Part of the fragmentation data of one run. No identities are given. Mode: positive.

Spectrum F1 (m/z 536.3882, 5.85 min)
82.968 (38), 83.085 (31), 433.329 (189), 449.323 (999), 536.392 (471)

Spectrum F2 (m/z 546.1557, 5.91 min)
191.844 (25), 362.079 (29), 368.153 (34), 489.156 (66), 490.165 (122), 501.158 (34), 517.153 (129), 518.163 (229), 522.261 (37), 529.149 (63), 533.083 (33), 546.156 (999)

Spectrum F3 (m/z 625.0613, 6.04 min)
94.081 (24), 112.907 (25), 149.127 (26), 197.240 (24), 218.750 (28), 434.177 (28), 515.138 (47), 516.147 (53), 544.143 (46), 569.069 (94), 596.060 (83), 597.070 (150), 625.061 (999)

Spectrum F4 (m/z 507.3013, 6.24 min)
97.028 (999), 104.968 (23), 119.935 (20), 138.973 (27), 143.858 (21), 164.990 (38), 195.000 (247), 219.001 (25), 237.011 (145), 245.910 (20), 352.748 (22), 489.293 (30), 507.302 (885)

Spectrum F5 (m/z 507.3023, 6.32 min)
97.029 (999), 104.968 (50), 122.978 (36), 152.057 (50), 164.989 (54), 195.000 (263), 237.011 (128), 314.843 (30), 507.302 (874)

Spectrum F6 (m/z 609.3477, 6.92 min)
125.861 (20), 400.894 (25), 537.324 (47), 563.339 (56), 565.316 (175), 591.335 (295), 609.345 (999)

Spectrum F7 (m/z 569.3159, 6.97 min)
95.010 (56), 144.961 (29), 149.020 (24), 158.977 (27), 182.103 (18), 216.982 (148), 227.002 (23), 270.993 (18), 273.009 (45), 289.003 (126), 291.019 (41), 381.715 (18), 425.695 (16), 459.194 (17), 569.315 (999)

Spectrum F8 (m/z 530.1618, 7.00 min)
237.246 (12), 381.138 (16), 384.124 (10), 397.137 (17), 400.120 (16), 409.132 (27), 425.128 (16), 456.164 (14), 462.296 (45), 473.166 (66), 474.170 (83), 485.164 (32), 501.160 (237), 502.097 (22), 502.167 (244), 506.932 (10), 513.158 (22), 530.162 (999)

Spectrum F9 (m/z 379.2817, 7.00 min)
106.862 (56), 228.838 (73), 232.076 (230), 250.086 (206), 379.283 (999)

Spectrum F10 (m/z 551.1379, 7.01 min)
149.899 (95), 190.831 (100), 456.053 (93), 523.265 (163), 533.256 (999), 551.139 (661)

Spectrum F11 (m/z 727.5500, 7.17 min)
94.065 (69), 149.193 (46), 161.168 (45), 176.092 (100), 202.071 (130), 220.081 (999), 238.091 (124), 248.237 (969), 255.974 (55), 266.248 (56), 305.083 (47), 504.668 (52), 700.526 (62), 709.536 (164), 727.543 (263)

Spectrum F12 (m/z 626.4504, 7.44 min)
76.932 (55), 95.086 (115), 337.383 (57), 492.452 (64), 510.463 (124), 528.478 (562), 626.448 (999)

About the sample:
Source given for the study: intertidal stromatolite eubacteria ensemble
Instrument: Q Exactive
Preparation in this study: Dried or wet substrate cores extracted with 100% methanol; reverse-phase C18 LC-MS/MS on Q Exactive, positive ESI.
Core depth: top
Time: day 2
Extract: methanol (100%)
Method: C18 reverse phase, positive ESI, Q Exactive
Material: stromatolite substrate core
Setting: Lower of pool
Dataset: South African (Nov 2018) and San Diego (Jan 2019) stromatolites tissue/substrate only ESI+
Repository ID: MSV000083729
